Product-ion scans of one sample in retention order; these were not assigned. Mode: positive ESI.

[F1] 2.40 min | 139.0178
121.0395 | 7; 116.9660 | 100; 115.9700 | 11; 114.9709 | 5; 114.0888 | 4; 98.9554 | 4; 97.0648 | 4; 80.9450 | 7; 74.0964 | 41; 56.9651 | 8

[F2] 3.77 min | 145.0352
145.0352 | 17; 122.0192 | 100; 121.9661 | 24; 99.0440 | 4

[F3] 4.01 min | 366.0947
366.0914 | 100; 326.0983 | 1; 321.2679 | 1; 314.9509 | 1; 264.1192 | 1; 263.2185 | 1; 243.0983 | 1; 140.0676 | 1; 125.0592 | 1; 59.0492 | 1; 57.0700 | 1

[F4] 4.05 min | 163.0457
163.0459 | 94; 140.9821 | 5; 140.0298 | 91; 139.9821 | 79; 138.0342 | 6; 131.0491 | 10; 122.0190 | 5; 116.9661 | 17; 105.0335 | 100; 80.9450 | 6

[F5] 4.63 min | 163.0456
163.0459 | 86; 140.0297 | 83; 139.9820 | 48; 138.0339 | 4; 131.0490 | 10; 122.0189 | 5; 116.9661 | 9; 106.0368 | 5; 105.0334 | 100

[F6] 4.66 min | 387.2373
371.2261 | 10; 369.2285 | 6; 359.1941 | 18; 358.1911 | 17; 267.9650 | 5; 227.1273 | 19; 189.1119 | 80; 177.1121 | 7; 153.0914 | 7; 143.1066 | 17; 133.0854 | 23; 125.0960 | 100; 113.0596 | 9; 109.1017 | 5; 107.0855 | 37; 97.1011 | 89; 89.0596 | 29; 83.0854 | 28; 81.0700 | 17; 79.0542 | 16; 70.9776 | 4; 69.0699 | 6; 69.0334 | 6; 67.0544 | 7; 55.0544 | 34

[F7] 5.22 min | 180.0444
161.0596 | 6; 157.9926 | 5; 147.0438 | 12; 140.0681 | 91; 139.9890 | 13; 139.0179 | 18; 134.0125 | 7; 119.0491 | 6; 116.9720 | 17; 116.0019 | 43; 97.9913 | 44; 74.0964 | 7; 56.9651 | 100; 55.0182 | 4

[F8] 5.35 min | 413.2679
413.2619 | 100; 390.0255 | 10; 301.1419 | 17; 254.0285 | 9; 81.0696 | 9

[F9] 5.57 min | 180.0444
161.0597 | 7; 157.9927 | 4; 147.0440 | 11; 140.0681 | 93; 139.9885 | 21; 139.1118 | 5; 139.0177 | 16; 134.0123 | 7; 119.0491 | 5; 116.9719 | 25; 116.0019 | 42; 97.9913 | 39; 74.0964 | 9; 56.9651 | 100; 55.0181 | 4

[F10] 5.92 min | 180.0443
161.0597 | 6; 147.0439 | 11; 140.0681 | 100; 139.9881 | 38; 139.1115 | 5; 139.0179 | 19; 134.0123 | 6; 116.9719 | 38; 116.0018 | 35; 97.9913 | 36; 74.0964 | 11; 56.9651 | 89

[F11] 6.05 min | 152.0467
138.9799 | 4; 133.9745 | 4; 115.9639 | 7; 112.0177 | 29; 111.0201 | 100; 110.0199 | 7; 100.0141 | 9; 98.0072 | 4; 97.0095 | 15; 89.0018 | 9; 88.0230 | 10; 88.0041 | 30; 87.0039 | 6; 78.9986 | 4

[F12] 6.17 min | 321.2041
321.2035 | 100; 314.7244 | 3; 303.1396 | 5; 274.8555 | 5; 220.8864 | 3; 133.0860 | 4; 130.8375 | 3; 97.0651 | 3; 89.0597 | 7; 87.9610 | 3; 83.0857 | 3; 82.9448 | 4; 71.0857 | 4; 63.0226 | 3

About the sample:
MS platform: Q Exactive
This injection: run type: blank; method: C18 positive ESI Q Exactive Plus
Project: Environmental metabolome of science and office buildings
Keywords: built environment
MassIVE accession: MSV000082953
